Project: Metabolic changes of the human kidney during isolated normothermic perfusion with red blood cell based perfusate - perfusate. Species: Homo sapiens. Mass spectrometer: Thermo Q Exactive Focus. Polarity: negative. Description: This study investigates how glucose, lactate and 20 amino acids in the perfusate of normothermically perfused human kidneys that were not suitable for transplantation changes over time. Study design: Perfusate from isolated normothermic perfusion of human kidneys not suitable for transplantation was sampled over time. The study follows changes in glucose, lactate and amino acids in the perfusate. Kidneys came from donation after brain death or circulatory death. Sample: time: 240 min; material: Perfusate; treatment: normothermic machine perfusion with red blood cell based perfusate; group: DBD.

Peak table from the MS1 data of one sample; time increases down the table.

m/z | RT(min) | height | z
389.076 | 1.49 | 1.6e5 | 1
233.154 | 1.49 | 1.6e5 | -
240.064 | 1.49 | 1.5e5 | -
341.269 | 1.49 | 1.5e5 | -
377.069 | 1.49 | 1.4e5 | -
178.880 | 1.49 | 1.4e5 | -
539.504 | 1.49 | 1.2e5 | -
511.473 | 1.49 | 1.2e5 | -
375.023 | 1.49 | 1.1e5 | -
421.280 | 1.49 | 1.1e5 | -
301.060 | 1.49 | 1.1e5 | -
434.051 | 1.49 | 1.0e5 | -
373.132 | 1.49 | 8.9e4 | -
181.035 | 1.49 | 8.0e4 | -
155.071 | 1.49 | 7.9e4 | -
270.399 | 1.49 | 7.2e4 | -
433.011 | 1.49 | 7.1e4 | -
377.003 | 1.49 | 6.9e4 | -
267.054 | 1.49 | 6.6e4 | -
524.111 | 1.49 | 6.1e4 | -
358.241 | 1.49 | 5.8e4 | -
257.051 | 1.49 | 5.4e4 | -
333.131 | 1.49 | 5.3e4 | -
377.021 | 1.49 | 3.6e4 | -
300.025 | 1.50 | 2.5e5 | -
301.006 | 1.50 | 1.8e5 | -
91.022 | 1.50 | 1.8e5 | -
420.418 | 1.50 | 1.7e5 | -
387.097 | 1.50 | 1.6e5 | 1
241.144 | 1.50 | 1.5e5 | -
538.641 | 1.50 | 1.3e5 | -
365.267 | 1.50 | 9.0e4 | -
541.456 | 1.50 | 8.0e4 | -
188.986 | 1.50 | 7.5e4 | -
239.201 | 1.50 | 7.0e4 | -
358.992 | 1.50 | 6.7e4 | -
564.229 | 1.50 | 6.5e4 | -
431.032 | 1.50 | 5.6e4 | -
317.036 | 1.50 | 5.1e4 | -
173.082 | 1.50 | 5.0e4 | -
359.083 | 1.50 | 4.9e4 | -
508.743 | 1.50 | 2.1e5 | -
349.352 | 1.50 | 1.8e5 | -
302.984 | 1.50 | 1.2e5 | -
312.379 | 1.50 | 1.2e5 | -
185.118 | 1.50 | 1.1e5 | -
183.139 | 1.50 | 9.6e4 | -
357.013 | 1.50 | 7.8e4 | -
237.149 | 1.50 | 7.3e4 | -
521.082 | 1.50 | 6.8e4 | 3
197.154 | 1.50 | 6.7e4 | -
195.139 | 1.50 | 6.5e4 | -
182.009 | 1.50 | 6.2e4 | -
237.336 | 1.50 | 6.2e4 | -
182.046 | 1.50 | 6.1e4 | -
113.926 | 1.50 | 5.7e4 | -
329.151 | 1.50 | 5.5e4 | -
397.332 | 1.50 | 5.3e4 | -
215.138 | 1.50 | 4.4e4 | -
243.123 | 1.50 | 4.4e4 | -
159.066 | 1.50 | 4.1e4 | -
507.030 | 1.50 | 3.7e4 | -
238.342 | 1.51 | 2.6e5 | -
244.137 | 1.51 | 2.5e5 | -
539.431 | 1.51 | 2.4e5 | 1
453.176 | 1.51 | 2.3e5 | 1
269.212 | 1.51 | 2.2e5 | -
299.258 | 1.51 | 2.0e5 | -
201.149 | 1.51 | 2.0e5 | -
271.228 | 1.51 | 1.8e5 | -
445.332 | 1.51 | 1.8e5 | 1
537.415 | 1.51 | 1.7e5 | 1
309.172 | 1.51 | 1.7e5 | -
465.358 | 1.51 | 1.6e5 | 1
222.315 | 1.51 | 1.5e5 | -
288.074 | 1.51 | 1.5e5 | -
221.154 | 1.51 | 1.5e5 | -
226.006 | 1.51 | 1.5e5 | -
370.168 | 1.51 | 1.4e5 | -
236.105 | 1.51 | 1.3e5 | -
463.342 | 1.51 | 1.3e5 | -
169.123 | 1.51 | 1.2e5 | -
299.369 | 1.51 | 1.2e5 | -
169.087 | 1.51 | 1.2e5 | -
449.363 | 1.51 | 1.1e5 | -
145.050 | 1.51 | 1.1e5 | -
495.406 | 1.51 | 1.1e5 | -
313.238 | 1.51 | 1.1e5 | -
425.363 | 1.51 | 1.1e5 | -
493.389 | 1.51 | 1.1e5 | -
213.149 | 1.51 | 1.0e5 | -
143.071 | 1.51 | 9.9e4 | -
258.152 | 1.51 | 9.8e4 | -
591.462 | 1.51 | 9.6e4 | -
250.343 | 1.51 | 9.4e4 | -
138.019 | 1.51 | 9.3e4 | -
295.227 | 1.51 | 9.2e4 | -
575.467 | 1.51 | 8.3e4 | -
577.482 | 1.51 | 7.8e4 | -
335.366 | 1.51 | 7.5e4 | -
155.107 | 1.51 | 7.0e4 | -
447.133 | 1.51 | 6.8e4 | -
215.165 | 1.51 | 6.5e4 | -
437.326 | 1.51 | 6.2e4 | -
303.038 | 1.51 | 6.0e4 | -
573.451 | 1.51 | 6.0e4 | -
221.082 | 1.51 | 5.9e4 | -
167.107 | 1.51 | 5.9e4 | -
217.144 | 1.51 | 5.9e4 | -
325.200 | 1.51 | 5.7e4 | -
263.318 | 1.51 | 5.6e4 | -
183.102 | 1.51 | 5.4e4 | -
473.363 | 1.51 | 5.1e4 | -
211.097 | 1.51 | 5.0e4 | -
118.004 | 1.51 | 4.7e4 | -
123.022 | 1.51 | 4.1e4 | -
287.222 | 1.51 | 4.0e4 | -
205.123 | 1.51 | 3.9e4 | -
467.374 | 1.51 | 2.3e5 | 1
447.348 | 1.51 | 1.5e5 | -
311.222 | 1.51 | 1.2e5 | -
75.009 | 1.51 | 1.1e5 | -
187.134 | 1.51 | 8.9e4 | -
517.389 | 1.51 | 8.2e4 | -
519.405 | 1.51 | 7.7e4 | -
167.057 | 1.51 | 7.3e4 | -
348.103 | 1.51 | 6.9e4 | -
254.622 | 1.51 | 6.2e4 | -
131.071 | 1.51 | 6.1e4 | -
230.122 | 1.51 | 6.1e4 | -
168.050 | 1.51 | 5.5e4 | -
391.285 | 1.51 | 5.5e4 | -
185.082 | 1.51 | 5.3e4 | -
425.145 | 1.51 | 5.3e4 | -
243.159 | 1.51 | 5.1e4 | -
433.331 | 1.51 | 4.4e4 | -
421.331 | 1.51 | 4.2e4 | -
445.296 | 1.51 | 4.0e4 | -
142.996 | 1.51 | 3.4e4 | -
370.060 | 1.52 | 9.1e4 | -
343.212 | 1.52 | 7.3e4 | -
315.181 | 1.52 | 5.6e4 | -
147.066 | 1.52 | 5.4e4 | -
125.900 | 1.53 | 6.1e4 | -
308.060 | 1.53 | 7.8e4 | -
115.003 | 1.54 | 2.2e5 | -
287.081 | 1.54 | 1.3e5 | -
143.008 | 1.54 | 2.9e4 | -
183.015 | 1.54 | 1.4e5 | -
150.056 | 1.54 | 7.6e4 | -
199.061 | 1.54 | 4.5e4 | -
167.020 | 1.55 | 2.3e5 | -
185.045 | 1.56 | 9.4e4 | -
227.041 | 1.56 | 8.9e4 | -
130.059 | 1.56 | 5.6e4 | -
98.972 | 1.56 | 5.3e4 | -
123.012 | 1.56 | 4.1e4 | -
248.946 | 1.56 | 3.3e4 | -
146.908 | 1.56 | 1.7e5 | -
99.006 | 1.56 | 1.5e5 | -
555.153 | 1.56 | 6.9e4 | 1
306.013 | 1.56 | 6.6e4 | -
243.036 | 1.56 | 6.4e4 | -
213.124 | 1.56 | 5.0e4 | -
127.897 | 1.56 | 3.6e4 | -
392.042 | 1.56 | 3.4e4 | -
224.096 | 1.56 | 3.3e4 | -
364.055 | 1.57 | 6.6e4 | -
235.953 | 1.57 | 5.3e4 | -
145.098 | 1.57 | 4.1e4 | -
101.981 | 1.57 | 3.6e4 | -
143.915 | 1.57 | 2.9e4 | -
226.801 | 1.57 | 2.9e4 | -
214.047 | 1.58 | 5.9e4 | -
169.025 | 1.58 | 3.7e4 | -
167.983 | 1.58 | 3.1e4 | -
123.902 | 1.58 | 2.4e5 | -
183.934 | 1.58 | 1.2e5 | -
101.024 | 1.58 | 1.1e5 | -
137.035 | 1.58 | 1.1e5 | -
304.078 | 1.58 | 5.4e4 | -
173.072 | 1.58 | 5.3e4 | -
83.025 | 1.58 | 5.1e4 | -
149.944 | 1.58 | 3.2e4 | -
125.900 | 1.59 | 9.1e4 | -
148.906 | 1.59 | 7.4e4 | -
156.998 | 1.59 | 7.3e4 | -
173.009 | 1.59 | 5.3e4 | -
123.027 | 1.59 | 4.7e4 | -
159.869 | 1.59 | 9.0e4 | -
114.019 | 1.59 | 3.4e4 | -
368.081 | 1.60 | 1.4e5 | -
247.990 | 1.60 | 1.4e5 | -
239.066 | 1.60 | 1.4e5 | -
179.918 | 1.60 | 1.2e5 | -
147.946 | 1.60 | 6.4e4 | -
85.029 | 1.60 | 5.2e4 | -
232.979 | 1.60 | 3.8e4 | -
186.973 | 1.60 | 2.9e4 | -
181.917 | 1.61 | 5.3e4 | -
